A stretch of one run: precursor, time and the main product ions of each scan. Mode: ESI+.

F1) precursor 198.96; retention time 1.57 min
mz: [47.76,49.54,88.99,96.75,98.98,114.89,138.96,140.96,141.95,144.05,149.05,155.08,156.97,158.97,160.97,174.97,175.98,176.98]
intensity: [40.9,36.2,32.3,35.4,36.2,32.3,33.9,70.1,33.1,39.4,33.9,37.8,100.0,43.3,37.0,40.2,40.9,34.6]

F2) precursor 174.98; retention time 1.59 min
mz: [44.99,65.26,80.37,119.93,121.10,123.08,134.94,138.95,140.95,142.98,152.96,156.96,157.96,160.19,161.61,164.96,172.96,174.98]
intensity: [24.2,30.1,24.7,33.3,25.8,25.8,22.0,90.3,25.8,22.6,24.2,79.1,26.3,30.1,32.3,31.7,24.2,100.0]

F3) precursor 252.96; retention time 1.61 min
mz: [52.48,68.29,69.96,120.96,174.98,189.04,192.94,193.99,198.92,199.91,200.93,208.92,216.94,227.23,234.95,236.95,237.94,252.96]
intensity: [19.1,17.7,17.7,20.1,19.4,18.0,18.0,25.4,32.9,18.0,26.1,27.6,31.8,20.1,100.0,29.7,17.7,25.8]

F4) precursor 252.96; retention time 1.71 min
mz: [83.45,137.97,172.97,174.98,180.92,184.94,190.42,198.93,200.92,208.11,208.93,211.44,214.45,216.94,234.95,235.95,252.90,252.95]
intensity: [10.9,12.7,12.3,12.5,14.3,11.6,14.1,40.4,24.5,12.3,10.7,12.3,13.2,28.3,100.0,20.5,13.2,17.0]

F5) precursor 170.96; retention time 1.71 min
mz: [60.27,77.19,96.97,98.46,101.96,106.96,116.93,122.07,124.98,133.98,134.94,152.96,154.96,170.97]
intensity: [23.6,36.1,24.1,29.8,4.7,22.5,25.7,24.1,22.5,34.0,100.0,28.3,18.8,17.8]

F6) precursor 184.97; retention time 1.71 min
mz: [47.98,85.96,88.95,90.19,97.96,113.70,115.97,124.39,124.98,130.29,130.45,133.98,134.48,134.95,135.98,138.94,142.98,176.96]
intensity: [32.2,28.7,35.1,26.4,29.3,25.9,32.8,27.6,100.0,28.7,41.4,75.3,54.6,31.6,36.2,34.5,27.6,32.8]

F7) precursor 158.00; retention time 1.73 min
mz: [64.94,97.96,101.54,106.94,106.96,106.99,107.97,115.97,122.55,124.98,125.48,125.97,133.98,134.95,135.98,142.99,143.99,148.00]
intensity: [25.3,34.2,36.1,21.5,29.7,23.4,32.9,38.0,36.1,100.0,33.5,29.7,25.3,15.8,40.5,62.6,17.7,27.9]

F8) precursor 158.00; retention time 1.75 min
mz: [59.63,96.99,97.96,98.10,106.96,112.46,116.94,118.93,124.97,125.97,133.98,134.95,136.94,142.98,143.99,146.00,151.98,152.95]
intensity: [11.3,13.1,15.6,5.7,19.9,10.3,11.7,16.7,34.7,18.1,100.0,18.4,18.8,18.1,19.5,5.7,20.2,17.4]

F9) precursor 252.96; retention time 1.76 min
mz: [86.49,110.36,120.96,149.09,161.00,168.92,182.79,192.94,198.93,199.93,200.77,200.92,200.94,216.94,231.43,233.92,234.95,252.96]
intensity: [12.4,12.4,13.5,15.7,13.3,13.3,13.8,13.3,67.5,13.1,14.0,14.3,13.5,35.6,13.1,16.1,100.0,28.3]

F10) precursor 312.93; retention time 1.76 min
mz: [138.98,158.93,178.90,196.73,229.90,239.93,254.96,258.90,260.92,264.91,275.90,276.92,278.41,286.92,290.90,292.91,294.92,312.99]
intensity: [43.1,45.1,45.1,45.1,52.0,43.1,45.1,96.1,45.1,43.1,49.0,100.0,47.1,50.0,51.0,46.1,44.1,59.8]

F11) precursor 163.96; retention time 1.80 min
mz: [80.04,88.95,97.96,110.98,115.97,122.93,124.97,125.47,127.47,128.44,133.95,133.98,134.47,134.99,142.96,142.99,148.04,152.95]
intensity: [46.7,59.8,62.6,41.1,81.3,43.9,58.0,44.8,55.1,47.7,44.8,43.9,43.9,56.1,58.9,100.0,51.4,46.7]

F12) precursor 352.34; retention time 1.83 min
mz: [51.01,128.06,194.91,208.91,212.93,218.92,223.99,225.02,230.93,244.36,246.93,248.94,249.39,256.08,294.94,317.94,323.37,329.85]
intensity: [26.8,30.9,47.1,36.6,100.0,35.8,25.2,30.1,39.8,43.1,24.4,30.1,35.8,30.9,31.7,31.7,37.4,31.7]

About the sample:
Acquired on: maXis
Run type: blank
Study: ICBG Stuffs Upload
